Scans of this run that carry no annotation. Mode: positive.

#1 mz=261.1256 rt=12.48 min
48.916 : 6
78.943 : 8
116.982 : 7
122.091 : 8
138.974 : 8
150.141 : 10
194.095 : 7
205.089 : 10
209.143 : 7
213.148 : 9
235.906 : 7
235.940 : 7
238.254 : 8
261.129 : 100

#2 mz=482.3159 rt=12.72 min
126.165 : 8
150.129 : 9
163.149 : 11
184.073 : 100
184.147 : 5
185.078 : 19
186.080 : 13
206.938 : 8
227.124 : 10
258.107 : 11
286.099 : 8
290.238 : 10
305.162 : 9
321.337 : 12
322.355 : 8
341.856 : 11
349.342 : 8
353.109 : 8
411.946 : 8
421.343 : 8
423.192 : 11
461.426 : 10
463.414 : 7
464.303 : 8
479.127 : 9
479.241 : 8
479.429 : 25
480.431 : 9

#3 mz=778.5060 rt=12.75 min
139.019 : 6
167.982 : 6
203.082 : 6
226.949 : 5
286.924 : 7
324.248 : 6
364.321 : 8
365.134 : 8
386.916 : 5
392.235 : 5
435.714 : 7
437.191 : 100
437.283 : 5
437.911 : 5
438.196 : 31
439.208 : 18
440.209 : 5
555.713 : 8
560.113 : 5
605.660 : 6
677.407 : 6
688.690 : 5
695.964 : 5
719.175 : 5
748.369 : 5

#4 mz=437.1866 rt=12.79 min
158.112 : 2
160.080 : 2
182.995 : 2
184.879 : 2
220.930 : 2
238.026 : 2
245.179 : 2
253.895 : 2
268.263 : 2
285.049 : 2
299.254 : 5
300.251 : 2
301.176 : 2
303.119 : 2
307.112 : 2
332.816 : 2
361.416 : 2
368.107 : 3
383.304 : 3
383.334 : 2
390.054 : 2
405.235 : 2
411.179 : 2
427.033 : 2
434.199 : 2
435.008 : 2
435.669 : 2
437.192 : 100

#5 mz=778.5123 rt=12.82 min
303.113 : 4
303.151 : 5
418.769 : 4
427.753 : 5
434.406 : 5
437.191 : 100
438.096 : 5
438.192 : 24
439.197 : 13
440.179 : 4
441.203 : 5
481.758 : 5
485.763 : 4
489.794 : 4
543.700 : 4
556.266 : 5
603.736 : 4
632.871 : 4
665.739 : 4
688.773 : 6

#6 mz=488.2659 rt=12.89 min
120.963 : 32
135.141 : 33
160.095 : 30
164.006 : 100
195.006 : 26
205.189 : 39
228.200 : 37
251.238 : 20
315.813 : 26
325.272 : 78
326.255 : 33
331.206 : 31
340.842 : 28
350.951 : 31
364.933 : 31
374.246 : 34
418.997 : 26
442.915 : 34
445.237 : 86
446.008 : 28
446.217 : 26
447.238 : 58
455.805 : 34
469.116 : 36
478.048 : 29
485.111 : 28

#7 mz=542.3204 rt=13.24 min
68.999 : 98
207.141 : 72
217.864 : 98
224.883 : 79
244.071 : 89
251.171 : 68
259.944 : 66
310.849 : 83
333.150 : 74
334.099 : 74
346.232 : 79
436.945 : 81
438.182 : 77
441.296 : 83
442.476 : 68
473.256 : 70
474.816 : 83
481.885 : 66
486.778 : 92
489.492 : 70
507.475 : 74
508.059 : 100
514.115 : 76
534.993 : 79
539.188 : 96
540.207 : 53
540.333 : 70
540.416 : 81

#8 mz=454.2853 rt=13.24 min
118.057 : 9
123.125 : 9
123.921 : 12
162.819 : 8
184.887 : 9
237.128 : 8
237.732 : 10
257.242 : 8
261.927 : 7
266.915 : 8
283.281 : 8
298.949 : 8
312.321 : 11
313.271 : 100
314.264 : 19
314.290 : 15
315.290 : 10
361.837 : 8
393.237 : 8
452.412 : 5

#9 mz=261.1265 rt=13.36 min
105.137 : 6
105.899 : 9
134.933 : 6
181.981 : 7
192.121 : 9
195.173 : 8
196.119 : 6
205.012 : 8
229.142 : 6
234.100 : 7
238.156 : 10
239.897 : 6
240.196 : 11
242.060 : 6
251.847 : 7
252.849 : 9
261.128 : 100

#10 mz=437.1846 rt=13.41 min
128.950 : 70
133.874 : 84
170.967 : 61
182.188 : 59
184.886 : 66
213.032 : 64
276.763 : 74
277.220 : 53
288.162 : 53
303.131 : 63
316.184 : 54
322.926 : 54
324.900 : 51
325.230 : 60
350.008 : 57
364.111 : 64
371.166 : 59
380.245 : 50
380.304 : 54
394.999 : 54
407.329 : 54
417.235 : 61
421.342 : 63
422.365 : 100
423.146 : 71
434.315 : 50
435.306 : 51

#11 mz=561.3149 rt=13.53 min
153.015 : 7
154.073 : 10
221.179 : 6
222.917 : 7
231.219 : 6
263.133 : 7
277.827 : 9
285.268 : 6
301.138 : 6
302.819 : 6
315.937 : 7
336.954 : 6
411.292 : 6
421.245 : 7
439.149 : 7
440.944 : 6
442.806 : 6
455.320 : 7
473.788 : 7
513.100 : 7
514.945 : 7
515.330 : 21
516.342 : 7
520.153 : 7
546.731 : 6
559.375 : 15
559.539 : 6
561.322 : 100

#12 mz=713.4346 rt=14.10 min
226.948 : 7
295.254 : 6
337.143 : 8
371.164 : 6
385.886 : 7
414.251 : 6
430.379 : 7
541.433 : 6
567.372 : 7
637.792 : 6
695.895 : 7
710.473 : 7
713.444 : 100

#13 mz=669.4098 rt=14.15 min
147.079 : 5
155.068 : 6
185.082 : 6
189.128 : 5
198.114 : 6
226.944 : 6
237.112 : 5
266.846 : 5
305.119 : 5
315.186 : 6
321.294 : 5
362.925 : 5
390.250 : 5
403.238 : 4
406.245 : 5
408.133 : 6
418.919 : 5
422.205 : 6
466.902 : 5
468.977 : 5
500.276 : 5
506.036 : 5
566.969 : 6
606.978 : 5
625.984 : 5
664.429 : 5
667.465 : 12
669.415 : 100

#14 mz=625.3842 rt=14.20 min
47.920 : 5
79.939 : 6
155.098 : 7
168.930 : 7
200.952 : 6
216.085 : 5
226.954 : 7
272.123 : 6
320.859 : 5
351.141 : 5
365.023 : 5
420.881 : 6
461.085 : 5
479.145 : 5
492.278 : 5
509.701 : 5
511.914 : 6
531.958 : 6
532.913 : 5
555.037 : 6
558.343 : 5
589.545 : 7
592.836 : 6
600.030 : 5
605.288 : 8
605.420 : 5
622.442 : 4
625.393 : 100

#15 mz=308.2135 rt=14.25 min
150.021 : 5
165.167 : 5
182.963 : 4
191.870 : 4
202.212 : 5
239.158 : 5
265.006 : 4
265.904 : 4
269.882 : 7
290.930 : 5
291.184 : 4
292.231 : 4
305.140 : 4
306.159 : 16
306.226 : 5
306.261 : 6
308.217 : 100

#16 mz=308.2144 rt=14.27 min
80.963 : 7
93.945 : 5
130.114 : 7
149.021 : 12
169.096 : 7
170.120 : 7
172.904 : 9
194.134 : 7
204.961 : 5
232.200 : 6
272.882 : 5
274.120 : 6
277.777 : 9
285.715 : 6
290.054 : 5
294.020 : 5
301.204 : 7
305.158 : 7
306.159 : 16
308.218 : 100

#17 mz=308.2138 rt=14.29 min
67.052 : 40
117.145 : 56
123.006 : 39
149.021 : 84
150.021 : 49
181.099 : 42
208.133 : 37
240.116 : 41
247.165 : 57
250.134 : 47
266.963 : 41
268.321 : 48
275.700 : 38
279.860 : 45
292.211 : 42
305.163 : 100
306.158 : 76
306.211 : 54
306.235 : 71

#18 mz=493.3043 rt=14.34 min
115.078 : 7
166.959 : 11
174.078 : 9
184.073 : 8
189.103 : 8
240.282 : 8
252.871 : 8
281.070 : 8
291.136 : 9
325.015 : 11
353.202 : 11
360.776 : 9
370.742 : 8
381.181 : 8
381.220 : 8
422.009 : 9
429.281 : 9
432.458 : 9
436.370 : 8
447.254 : 6
454.967 : 7
464.218 : 9
491.187 : 7
491.245 : 8
491.430 : 9
493.312 : 100

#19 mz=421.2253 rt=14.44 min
108.971 : 30
128.977 : 33
146.984 : 29
158.061 : 30
162.936 : 26
179.034 : 24
202.189 : 24
221.053 : 54
238.044 : 28
243.946 : 27
253.850 : 26
273.823 : 27
293.120 : 33
300.154 : 26
319.985 : 24
320.274 : 29
321.144 : 36
331.879 : 27
335.172 : 25
344.174 : 24
366.104 : 32
371.934 : 28
384.058 : 26
417.767 : 29
418.304 : 24
419.013 : 29
419.180 : 100
419.233 : 27

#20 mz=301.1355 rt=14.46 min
132.936 : 4
149.130 : 4
184.890 : 4
188.144 : 6
205.089 : 5
208.955 : 5
211.892 : 5
239.127 : 4
244.270 : 4
245.085 : 5
245.896 : 5
258.133 : 4
258.251 : 4
262.801 : 5
283.175 : 5
285.217 : 5
299.157 : 20
299.279 : 6
301.139 : 100

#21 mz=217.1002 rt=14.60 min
114.096 : 6
123.952 : 7
133.101 : 7
135.894 : 5
138.951 : 6
158.954 : 8
161.104 : 5
163.109 : 5
203.137 : 5
217.102 : 100

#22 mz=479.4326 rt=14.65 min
128.955 : 7
137.043 : 7
194.084 : 10
203.908 : 7
226.153 : 7
226.952 : 9
254.088 : 8
307.206 : 8
321.328 : 21
321.379 : 10
322.330 : 8
333.135 : 7
339.281 : 7
341.271 : 8
356.262 : 8
371.221 : 8
379.020 : 9
381.150 : 9
385.953 : 8
393.284 : 7
399.008 : 8
421.338 : 7
423.373 : 12
439.995 : 7
461.427 : 26
462.432 : 13
477.373 : 7
479.439 : 100

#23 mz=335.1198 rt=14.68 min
98.873 : 7
111.872 : 7
121.060 : 8
139.987 : 10
212.959 : 8
228.743 : 7
231.143 : 8
271.339 : 8
280.067 : 7
285.755 : 7
291.174 : 8
293.856 : 8
302.063 : 10
331.890 : 8
333.077 : 10
333.102 : 8
333.146 : 6
335.123 : 100

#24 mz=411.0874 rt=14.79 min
109.029 : 1
133.096 : 1
135.887 : 1
140.954 : 1
145.106 : 1
154.103 : 1
202.180 : 1
225.063 : 1
228.153 : 1
251.233 : 1
252.232 : 1
267.165 : 1
281.765 : 1
312.017 : 1
314.999 : 1
327.297 : 1
330.767 : 1
342.286 : 1
344.230 : 1
344.751 : 1
346.770 : 2
350.223 : 1
371.163 : 2
391.911 : 1
395.097 : 1
401.461 : 1
408.253 : 1
411.091 : 100

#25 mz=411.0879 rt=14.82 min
112.102 : 1
149.885 : 1
186.093 : 1
192.905 : 1
195.000 : 1
206.239 : 1
219.076 : 1
252.248 : 1
264.831 : 1
265.953 : 1
276.802 : 1
280.030 : 1
295.797 : 1
301.060 : 1
312.686 : 1
328.296 : 1
332.964 : 1
343.853 : 1
344.214 : 2
345.222 : 1
359.798 : 1
370.355 : 1
370.964 : 1
371.164 : 1
377.208 : 1
401.924 : 1
409.215 : 1
411.093 : 100

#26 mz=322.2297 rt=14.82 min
103.954 : 7
104.969 : 7
173.037 : 5
184.890 : 5
195.122 : 6
252.874 : 5
257.079 : 6
266.206 : 6
273.059 : 5
281.192 : 7
299.052 : 6
322.234 : 100

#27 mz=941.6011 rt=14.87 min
144.878 : 3
173.074 : 4
192.029 : 4
226.945 : 4
269.960 : 5
322.236 : 4
344.175 : 5
346.212 : 4
393.469 : 4
421.200 : 4
470.228 : 4
704.866 : 4
724.532 : 4
740.808 : 3
741.588 : 4
768.893 : 4
885.619 : 5
887.806 : 3
895.312 : 4
896.414 : 4
937.697 : 5
938.182 : 4
941.615 : 100

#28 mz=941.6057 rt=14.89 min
158.959 : 46
226.940 : 100
295.935 : 51
383.170 : 43
401.309 : 55
424.101 : 59
429.223 : 44
449.102 : 47
528.351 : 52
554.948 : 45
571.285 : 45
678.707 : 40
700.292 : 44
713.234 : 41
732.876 : 53
761.565 : 45
770.843 : 41
836.227 : 43
844.843 : 45
845.670 : 40
854.776 : 55
866.167 : 47
872.359 : 46
877.876 : 49
880.041 : 40
898.190 : 44
900.919 : 40
935.750 : 41

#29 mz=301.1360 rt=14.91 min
59.988 : 2
60.974 : 2
104.994 : 2
142.992 : 2
144.916 : 2
146.119 : 2
156.086 : 2
156.158 : 2
176.190 : 2
179.127 : 2
184.901 : 2
198.219 : 11
199.223 : 5
200.218 : 2
212.239 : 3
239.031 : 2
244.227 : 6
245.226 : 6
254.243 : 5
255.246 : 2
259.798 : 2
279.730 : 2
284.914 : 2
298.068 : 1
299.141 : 2
299.206 : 3
299.292 : 2
301.140 : 100

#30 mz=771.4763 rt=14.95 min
177.164 : 10
363.989 : 8
389.111 : 9
430.899 : 9
434.895 : 9
482.785 : 9
491.165 : 8
496.384 : 8
497.356 : 8
566.881 : 5
587.034 : 9
619.948 : 8
674.053 : 8
675.780 : 9
769.555 : 8
771.486 : 100

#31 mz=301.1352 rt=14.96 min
53.961 : 3
63.889 : 4
92.079 : 4
133.083 : 3
146.023 : 4
171.006 : 4
198.220 : 15
199.213 : 4
212.234 : 8
213.253 : 4
233.871 : 3
240.147 : 3
244.224 : 11
245.073 : 3
245.227 : 2
254.246 : 6
257.251 : 3
257.913 : 5
258.239 : 3
263.223 : 3
264.235 : 3
269.156 : 3
282.238 : 5
282.275 : 4
283.180 : 4
299.160 : 8
299.203 : 4
301.138 : 100

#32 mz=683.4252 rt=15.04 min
103.136 : 9
122.009 : 6
141.049 : 6
200.954 : 7
252.874 : 6
285.224 : 7
319.189 : 6
385.182 : 9
427.798 : 8
470.108 : 6
482.033 : 7
508.353 : 7
523.230 : 7
529.005 : 8
632.580 : 7
651.629 : 6
658.813 : 6
662.861 : 10
678.671 : 7
680.480 : 5
681.235 : 8
683.430 : 100

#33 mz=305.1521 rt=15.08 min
149.023 : 20
151.096 : 4
178.885 : 6
180.850 : 4
182.957 : 3
218.867 : 4
219.993 : 4
240.131 : 4
251.237 : 4
266.934 : 5
289.082 : 4
303.193 : 4
305.155 : 100

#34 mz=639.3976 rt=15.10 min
157.120 : 57
199.085 : 65
242.931 : 54
243.123 : 48
265.953 : 55
269.853 : 50
282.243 : 68
300.976 : 60
301.152 : 60
315.183 : 73
344.050 : 50
346.939 : 54
359.881 : 51
430.929 : 54
459.816 : 52
504.189 : 51
523.800 : 57
534.353 : 54
537.394 : 59
541.726 : 49
553.290 : 100
574.745 : 62
576.975 : 49
577.621 : 56
587.083 : 89
587.411 : 50
591.277 : 49
635.464 : 70

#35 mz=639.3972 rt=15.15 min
134.083 : 3
162.070 : 3
191.241 : 3
193.092 : 3
215.087 : 3
230.115 : 3
262.861 : 3
283.257 : 5
287.136 : 3
305.133 : 3
308.246 : 3
379.372 : 3
381.717 : 4
404.893 : 3
493.014 : 3
502.049 : 3
526.708 : 4
553.318 : 3
569.753 : 3
596.985 : 3
631.403 : 3
633.931 : 3
634.337 : 3
636.381 : 4
636.460 : 3
637.108 : 4
637.408 : 3
639.403 : 100

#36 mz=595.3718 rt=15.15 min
158.958 : 4
184.108 : 4
189.059 : 5
200.100 : 5
200.951 : 4
221.821 : 5
226.950 : 4
285.260 : 4
299.261 : 6
307.114 : 4
331.143 : 5
331.171 : 4
375.204 : 4
388.196 : 5
393.046 : 4
411.396 : 5
459.469 : 5
463.930 : 4
469.233 : 6
509.274 : 8
513.612 : 4
535.129 : 4
544.860 : 5
547.041 : 4
565.400 : 4
593.330 : 4
593.508 : 4
595.377 : 100

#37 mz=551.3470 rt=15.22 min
112.049 : 2
156.070 : 2
177.108 : 1
188.091 : 1
189.069 : 2
226.952 : 4
254.287 : 2
275.132 : 2
297.134 : 2
313.267 : 1
415.321 : 2
416.953 : 2
425.212 : 2
443.651 : 2
445.834 : 1
457.173 : 2
465.242 : 2
466.259 : 2
469.874 : 2
475.960 : 2
481.189 : 2
490.018 : 2
510.932 : 1
527.975 : 2
528.986 : 2
532.127 : 1
549.450 : 3
551.351 : 100

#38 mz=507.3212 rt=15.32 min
105.069 : 3
111.040 : 3
155.068 : 3
156.071 : 4
186.082 : 3
212.976 : 3
215.082 : 3
243.104 : 3
247.177 : 3
279.191 : 3
287.142 : 5
306.006 : 3
319.149 : 3
328.180 : 3
381.185 : 3
421.221 : 5
434.879 : 3
462.170 : 3
469.348 : 3
471.333 : 3
479.780 : 3
484.062 : 3
485.223 : 3
488.284 : 4
490.278 : 3
491.487 : 3
505.313 : 3
507.326 : 100

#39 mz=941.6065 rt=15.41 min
148.055 : 3
175.945 : 3
226.955 : 3
301.203 : 3
321.204 : 3
327.197 : 3
336.920 : 3
362.918 : 2
375.228 : 3
413.279 : 3
416.306 : 2
507.084 : 2
508.946 : 3
591.377 : 2
598.353 : 2
599.345 : 3
707.277 : 2
759.604 : 2
779.715 : 2
780.588 : 2
877.003 : 3
909.295 : 2
919.232 : 2
937.321 : 2
939.516 : 2
939.601 : 3
939.657 : 3
941.617 : 100

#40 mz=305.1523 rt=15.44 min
95.048 : 6
106.065 : 6
150.019 : 5
260.258 : 10
265.216 : 5
301.908 : 8
305.155 : 100

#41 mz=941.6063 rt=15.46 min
226.059 : 3
230.806 : 3
331.223 : 2
336.043 : 3
362.920 : 4
377.126 : 3
388.352 : 3
397.301 : 3
414.291 : 3
415.291 : 2
416.313 : 3
507.204 : 2
559.400 : 3
569.876 : 3
638.240 : 2
737.332 : 3
746.957 : 2
781.577 : 2
798.838 : 2
805.450 : 3
847.788 : 3
869.907 : 3
893.298 : 3
920.347 : 3
938.631 : 3
939.538 : 2
939.576 : 2
941.614 : 100

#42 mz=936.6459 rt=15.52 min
126.861 : 22
127.039 : 24
135.111 : 20
181.780 : 21
226.958 : 25
235.243 : 19
271.256 : 22
295.298 : 20
308.893 : 23
331.231 : 26
336.928 : 26
374.195 : 24
388.860 : 21
395.296 : 19
397.291 : 13
413.283 : 35
415.303 : 100
415.695 : 18
416.280 : 17
417.967 : 18
483.796 : 21
552.199 : 27
732.995 : 19
744.269 : 18
748.162 : 19
854.852 : 19
871.613 : 21
933.505 : 22

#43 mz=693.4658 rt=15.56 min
194.998 : 93
195.045 : 81
208.054 : 83
242.872 : 100
288.024 : 62
362.927 : 64
380.066 : 60
381.077 : 71
453.364 : 93
522.134 : 60
573.281 : 64
575.332 : 78
578.377 : 62
599.504 : 52
628.917 : 69
643.501 : 78
664.333 : 66
689.502 : 57
690.511 : 59
691.456 : 78

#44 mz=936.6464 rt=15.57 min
146.055 : 45
235.240 : 53
237.250 : 48
255.267 : 38
325.259 : 47
344.308 : 37
397.280 : 34
398.310 : 45
413.288 : 45
414.296 : 48
415.330 : 100
417.308 : 39
484.782 : 38
519.291 : 37
560.815 : 33
577.358 : 36
638.326 : 37
638.396 : 52
739.520 : 45
778.472 : 42
782.715 : 41
813.290 : 44
816.347 : 42
837.904 : 46
882.394 : 45
925.890 : 37

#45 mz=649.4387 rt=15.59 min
184.884 : 6
259.193 : 8
262.910 : 6
270.268 : 5
270.998 : 7
278.145 : 6
304.262 : 6
304.862 : 7
324.251 : 6
337.133 : 6
365.130 : 5
430.898 : 6
459.308 : 5
571.033 : 6
603.111 : 6
628.357 : 8
647.374 : 6
647.438 : 6
649.445 : 100

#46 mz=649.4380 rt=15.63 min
69.890 : 8
191.115 : 6
226.959 : 6
233.172 : 7
238.106 : 7
302.985 : 6
309.203 : 7
323.338 : 9
326.988 : 8
331.220 : 8
337.257 : 7
339.237 : 6
358.225 : 6
359.262 : 6
374.315 : 9
385.902 : 6
389.783 : 7
434.900 : 7
481.434 : 10
495.901 : 8
569.370 : 7
579.909 : 7
588.052 : 6
627.290 : 7
645.476 : 6
646.422 : 7
647.348 : 7
649.444 : 100

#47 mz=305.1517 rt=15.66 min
145.980 : 7
149.021 : 7
157.917 : 7
201.118 : 7
246.152 : 9
249.109 : 8
259.158 : 9
281.017 : 7
303.145 : 9
303.217 : 8
305.154 : 100

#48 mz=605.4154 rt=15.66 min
226.948 : 6
245.014 : 5
336.923 : 5
345.228 : 4
348.944 : 5
385.195 : 6
489.698 : 7
507.318 : 5
530.096 : 8
536.019 : 7
565.122 : 6
569.351 : 6
599.933 : 5
602.451 : 5
603.247 : 5
603.427 : 5
603.542 : 7
605.422 : 100

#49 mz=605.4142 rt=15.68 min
115.072 : 9
135.090 : 8
226.951 : 6
243.937 : 6
257.019 : 11
283.117 : 6
307.185 : 6
332.910 : 6
336.928 : 10
445.079 : 9
475.357 : 7
513.046 : 6
541.855 : 6
545.387 : 8
545.843 : 7
605.422 : 100

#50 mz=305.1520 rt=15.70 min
127.996 : 4
149.022 : 9
158.959 : 4
161.195 : 4
186.102 : 3
193.807 : 4
220.005 : 4
228.975 : 3
237.069 : 3
248.896 : 3
249.028 : 5
261.895 : 5
284.169 : 4
299.090 : 4
305.155 : 100

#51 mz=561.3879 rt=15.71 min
99.087 : 3
126.165 : 4
149.128 : 3
184.887 : 4
235.121 : 4
357.138 : 3
358.225 : 5
405.684 : 3
446.857 : 5
505.965 : 3
513.943 : 3
514.200 : 3
558.423 : 4
559.385 : 9
559.466 : 2
559.515 : 4
561.392 : 100

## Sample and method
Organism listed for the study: Microbial and fungal isolates from lichen
Instrument: maXis
Study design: Microbial isolates (bacteria, fungi, cyanobacteria) were cultured from a Peltigera hymenina lichen on different agar media and extracted for LC-MS/MS. The data were co-networked with lichen scrape spectra to assign molecules to producer microbes.
Material: agar culture extract
Data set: Lichen isolates
Accession: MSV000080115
